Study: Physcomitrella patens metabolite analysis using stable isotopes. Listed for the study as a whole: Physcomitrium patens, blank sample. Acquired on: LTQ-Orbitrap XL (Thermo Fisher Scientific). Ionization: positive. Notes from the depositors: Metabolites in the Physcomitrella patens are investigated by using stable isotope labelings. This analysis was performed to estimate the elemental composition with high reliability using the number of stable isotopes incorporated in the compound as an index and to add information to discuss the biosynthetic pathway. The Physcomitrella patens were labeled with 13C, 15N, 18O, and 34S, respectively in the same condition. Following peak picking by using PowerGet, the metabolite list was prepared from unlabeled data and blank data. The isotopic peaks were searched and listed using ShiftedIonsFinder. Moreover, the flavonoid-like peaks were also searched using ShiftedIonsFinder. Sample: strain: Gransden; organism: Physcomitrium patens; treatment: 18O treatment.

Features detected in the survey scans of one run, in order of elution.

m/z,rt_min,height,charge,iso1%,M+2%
188.616,21.45,2.3e5,-,-,-
286.669,21.45,2.2e5,-,-,-
578.164,21.45,2.1e5,-,-,-
373.149,21.45,1.9e5,-,-,-
578.193,21.45,1.6e5,-,-,-
578.279,21.45,1.6e5,-,-,-
287.739,21.45,1.5e5,-,-,-
286.106,21.45,1.4e5,-,-,-
228.159,21.45,1.4e5,-,-,-
287.030,21.45,1.3e5,-,-,-
578.307,21.45,1.3e5,-,-,-
129.127,21.45,1.2e5,-,-,-
287.167,21.47,3.7e5,2,29,-
287.178,21.47,3.6e5,-,-,-
287.391,21.47,2.3e5,-,-,-
287.072,21.47,2.1e5,3,50,-
287.110,21.47,1.3e5,-,-,-
578.134,21.47,1.2e5,-,-,-
636.454,21.47,1.2e5,-,-,-
529.228,21.47,1.2e5,-,-,-
287.093,21.47,1.2e5,-,-,-
637.276,21.50,1.4e5,-,-,-
287.265,21.52,3.8e5,-,-,-
287.261,21.52,3.6e5,-,-,-
627.269,21.52,2.4e5,-,-,-
635.271,21.52,1.4e5,-,-,-
494.237,21.55,2.4e5,-,-,-
810.257,21.55,2.0e5,-,-,-
411.140,21.55,1.6e5,-,-,-
431.676,21.55,1.3e5,-,-,-
490.228,21.58,7.4e5,1,27,91
531.223,21.58,6.3e5,1,34,-
832.324,21.58,2.4e5,-,-,-
834.328,21.58,2.1e5,-,-,-
352.160,21.58,2.0e5,-,-,-
473.202,21.58,1.9e5,-,-,-
437.181,21.58,1.8e5,-,-,-
609.166,21.58,1.8e5,1,24,-
317.123,21.58,1.3e5,-,-,-
820.266,21.58,1.3e5,-,-,-
